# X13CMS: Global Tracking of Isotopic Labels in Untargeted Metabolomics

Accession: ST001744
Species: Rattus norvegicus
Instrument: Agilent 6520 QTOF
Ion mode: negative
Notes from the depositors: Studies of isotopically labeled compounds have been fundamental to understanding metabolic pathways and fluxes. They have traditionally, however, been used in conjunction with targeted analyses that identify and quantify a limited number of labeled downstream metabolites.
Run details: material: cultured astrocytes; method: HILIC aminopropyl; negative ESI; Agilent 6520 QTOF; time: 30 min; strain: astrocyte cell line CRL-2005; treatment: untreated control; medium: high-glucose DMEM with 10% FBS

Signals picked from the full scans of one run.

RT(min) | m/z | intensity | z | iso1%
20.90 | 822.413 | 3.0e3 | - | -
20.91 | 591.563 | 6.6e3 | - | -
20.91 | 734.468 | 5.0e3 | - | -
20.91 | 651.520 | 3.6e3 | - | -
20.91 | 764.441 | 3.3e3 | - | -
20.91 | 906.483 | 2.6e3 | - | -
20.93 | 680.498 | 5.9e3 | - | -
20.93 | 621.541 | 5.5e3 | - | -
20.95 | 622.540 | 6.7e3 | - | -
20.95 | 646.527 | 3.4e3 | - | -
20.95 | 883.359 | 3.4e3 | - | -
20.95 | 711.038 | 2.7e3 | - | -
20.96 | 649.523 | 6.6e3 | - | -
20.96 | 647.528 | 5.6e3 | - | -
20.96 | 839.502 | 3.0e3 | - | -
20.98 | 498.635 | 8.4e3 | - | -
20.98 | 511.739 | 4.9e3 | - | -
20.98 | 788.476 | 2.6e3 | - | -
20.98 | 969.305 | 2.5e3 | - | -
20.98 | 691.606 | 2.5e3 | - | -
20.99 | 513.737 | 4.9e3 | - | -
20.99 | 867.477 | 4.4e3 | - | -
20.99 | 571.695 | 3.8e3 | - | -
20.99 | 1030.250 | 3.1e3 | - | -
20.99 | 910.351 | 3.1e3 | - | -
20.99 | 624.538 | 2.7e3 | - | -
20.99 | 674.588 | 2.5e3 | - | -
21.01 | 589.566 | 6.1e3 | - | -
21.01 | 337.865 | 3.4e3 | - | -
21.01 | 843.496 | 2.9e3 | - | -
21.02 | 395.823 | 4.8e3 | - | -
21.02 | 624.099 | 2.6e3 | - | -
21.04 | 618.546 | 1.2e4 | - | -
21.04 | 678.502 | 8.7e3 | - | -
21.04 | 863.483 | 7.6e3 | - | -
21.04 | 279.907 | 4.9e3 | - | -
21.04 | 1026.266 | 2.6e3 | - | -
21.06 | 219.951 | 6.9e3 | - | -
21.06 | 865.480 | 6.2e3 | - | -
21.06 | 650.521 | 5.8e3 | - | -
21.06 | 221.948 | 4.6e3 | - | -
21.06 | 397.820 | 3.3e3 | - | -
21.06 | 841.499 | 3.3e3 | - | -
21.06 | 714.032 | 2.5e3 | - | -
21.07 | 914.332 | 2.6e3 | - | -
21.09 | 140.011 | 1.2e4 | - | -
21.09 | 648.525 | 7.0e3 | - | -
21.09 | 277.909 | 4.9e3 | - | -
21.09 | 767.436 | 3.3e3 | 1 | 67
21.09 | 881.373 | 2.8e3 | - | -
21.10 | 186.037 | 6.0e3 | - | -
21.10 | 566.579 | 5.2e3 | - | -
21.10 | 765.439 | 3.7e3 | - | -
21.10 | 713.034 | 3.6e3 | - | -
21.12 | 861.486 | 6.4e3 | - | -
21.12 | 859.489 | 4.0e3 | - | -
21.12 | 735.465 | 4.0e3 | - | -
21.12 | 689.608 | 3.8e3 | - | -
21.12 | 569.697 | 3.2e3 | - | -
21.12 | 393.826 | 3.2e3 | - | -
21.12 | 515.734 | 2.6e3 | - | -
21.13 | 627.655 | 5.2e3 | - | -
21.13 | 687.611 | 4.6e3 | - | -
21.13 | 712.035 | 3.1e3 | - | -
21.13 | 625.097 | 2.7e3 | - | -
21.15 | 163.990 | 9.0e3 | - | -
21.15 | 685.613 | 3.3e3 | - | -
21.17 | 629.653 | 6.0e3 | - | -
21.17 | 455.778 | 4.4e3 | - | -
21.18 | 453.781 | 5.2e3 | - | -
21.20 | 74.025 | 1.1e4 | - | -
21.20 | 797.421 | 3.2e3 | - | -
21.20 | 451.784 | 2.9e3 | - | -
21.20 | 107.045 | 2.5e3 | - | -
21.20 | 132.919 | 2.5e3 | - | -
21.21 | 620.543 | 1.2e4 | - | -
21.21 | 588.568 | 4.4e3 | - | -
21.21 | 631.650 | 4.4e3 | - | -
21.21 | 274.790 | 3.5e3 | - | -
21.26 | 210.929 | 4.6e3 | - | -
21.26 | 802.411 | 2.5e3 | - | -
21.31 | 508.620 | 3.9e3 | - | -
21.31 | 263.050 | 2.4e3 | - | -
21.34 | 674.522 | 3.4e3 | - | -
21.37 | 208.933 | 9.8e3 | - | -
21.39 | 593.561 | 2.7e3 | 1 | 57
21.39 | 788.483 | 2.4e3 | - | -
21.40 | 506.623 | 1.1e4 | - | -
21.40 | 131.045 | 5.1e3 | - | -
21.42 | 382.719 | 8.6e3 | - | -
21.43 | 330.751 | 1.0e4 | - | -
21.46 | 448.665 | 7.3e3 | - | -
21.46 | 785.484 | 2.6e3 | - | -
21.48 | 388.710 | 1.1e4 | - | -
21.48 | 561.586 | 4.7e3 | - | -
21.49 | 533.606 | 2.6e3 | - | -
21.49 | 782.515 | 2.5e3 | - | -
21.51 | 440.677 | 9.3e3 | - | -
21.51 | 332.749 | 3.0e3 | - | -
21.54 | 501.638 | 3.6e3 | - | -
